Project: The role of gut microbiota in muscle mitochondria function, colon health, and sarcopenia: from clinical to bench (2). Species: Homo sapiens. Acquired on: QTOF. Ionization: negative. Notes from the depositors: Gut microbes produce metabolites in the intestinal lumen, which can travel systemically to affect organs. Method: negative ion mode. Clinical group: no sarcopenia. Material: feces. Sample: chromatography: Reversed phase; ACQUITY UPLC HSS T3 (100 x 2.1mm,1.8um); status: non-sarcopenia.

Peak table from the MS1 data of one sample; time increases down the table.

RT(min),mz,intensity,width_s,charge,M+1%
3.25,295.129,3.8e2,2,-,-
3.25,440.955,3.4e2,2,-,-
3.25,390.129,3.3e2,5,-,-
3.25,417.933,3.1e2,2,-,-
3.25,259.061,3.1e2,4,-,-
3.25,371.075,2.8e2,2,-,-
3.26,453.907,9.6e2,3,-,-
3.26,410.033,5.8e2,3,-,-
3.26,323.032,5.5e2,3,-,-
3.26,370.157,5.3e2,4,-,-
3.26,447.897,4.0e2,2,-,-
3.26,405.119,3.8e2,2,-,-
3.26,173.045,3.4e2,5,-,-
3.27,350.052,6.7e2,4,-,-
3.27,319.082,5.3e2,9,-,-
3.27,577.133,4.2e2,4,-,-
3.27,187.098,3.1e2,5,-,-
3.27,486.112,3.1e2,8,-,-
3.27,309.040,2.8e2,5,-,-
3.28,487.123,1.3e3,21,1,32
3.28,465.271,5.9e2,3,-,-
3.28,332.124,5.2e2,5,-,-
3.28,190.051,5.1e2,2,-,-
3.29,351.993,5.0e2,2,-,-
3.29,203.092,3.5e2,2,-,-
3.30,165.913,4.4e2,5,-,-
3.30,367.103,4.0e2,2,-,-
3.30,294.097,3.5e2,5,-,-
3.30,545.129,2.6e2,2,-,-
3.31,413.114,1.0e3,5,-,-
3.31,179.841,3.9e2,2,-,-
3.31,357.108,3.1e2,2,-,-
3.31,201.888,3.0e2,2,-,-
3.32,382.128,1.1e3,3,-,-
3.32,355.109,7.3e2,3,-,-
3.32,269.102,6.5e2,3,-,-
3.32,222.830,4.1e2,3,-,-
3.32,195.933,3.2e2,5,-,-
3.32,319.132,4.4e2,2,-,-
3.33,354.083,8.0e2,3,-,-
